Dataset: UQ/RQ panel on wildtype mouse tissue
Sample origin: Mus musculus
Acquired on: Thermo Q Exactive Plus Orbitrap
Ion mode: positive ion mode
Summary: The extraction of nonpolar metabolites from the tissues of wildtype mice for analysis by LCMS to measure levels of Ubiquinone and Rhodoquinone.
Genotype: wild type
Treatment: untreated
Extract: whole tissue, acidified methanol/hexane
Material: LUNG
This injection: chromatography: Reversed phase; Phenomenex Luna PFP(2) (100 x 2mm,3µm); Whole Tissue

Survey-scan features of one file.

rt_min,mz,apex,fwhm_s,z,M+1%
4.52,834.702,5.5e4,3,-,-
4.52,970.735,5.1e4,4,1,81
4.52,848.620,4.9e4,8,-,-
4.52,873.755,4.8e4,5,-,-
4.52,785.564,4.7e4,7,-,-
4.52,711.565,4.6e4,3,-,-
4.52,661.560,4.5e4,4,-,-
4.52,628.619,4.2e4,3,-,-
4.52,635.545,4.1e4,4,-,-
4.52,688.386,4.0e4,4,-,-
4.52,973.730,3.8e4,10,-,-
4.52,633.440,3.8e4,3,-,-
4.52,833.431,3.7e4,6,1,58
4.52,924.623,3.7e4,2,-,-
4.52,974.748,3.6e4,25,-,-
4.52,854.722,3.6e4,6,-,-
4.52,764.524,3.5e4,3,-,-
4.52,622.405,3.0e4,6,-,-
4.52,627.537,3.0e4,3,-,-
4.52,980.762,2.8e4,5,-,-
4.52,902.817,2.8e4,4,-,-
4.52,989.726,2.7e4,15,-,-
4.52,981.685,2.6e4,14,-,-
4.52,859.531,2.5e4,8,-,-
4.52,630.549,2.1e4,2,-,-
4.53,875.785,5.2e4,5,-,-
4.53,848.794,5.2e4,2,-,-
4.53,727.412,4.9e4,5,-,-
4.53,880.774,4.8e4,6,-,-
4.53,771.630,4.7e4,8,-,-
4.53,983.689,4.7e4,4,-,-
4.53,712.582,4.7e4,4,-,-
4.53,818.601,4.0e4,5,-,-
4.53,975.732,3.9e4,6,-,-
4.53,846.747,3.9e4,4,-,-
4.53,741.606,3.6e4,6,-,-
4.53,977.701,3.5e4,15,-,-
4.53,766.533,2.9e4,6,-,-
4.53,661.447,2.8e4,9,-,-
4.53,607.564,2.7e4,11,-,-
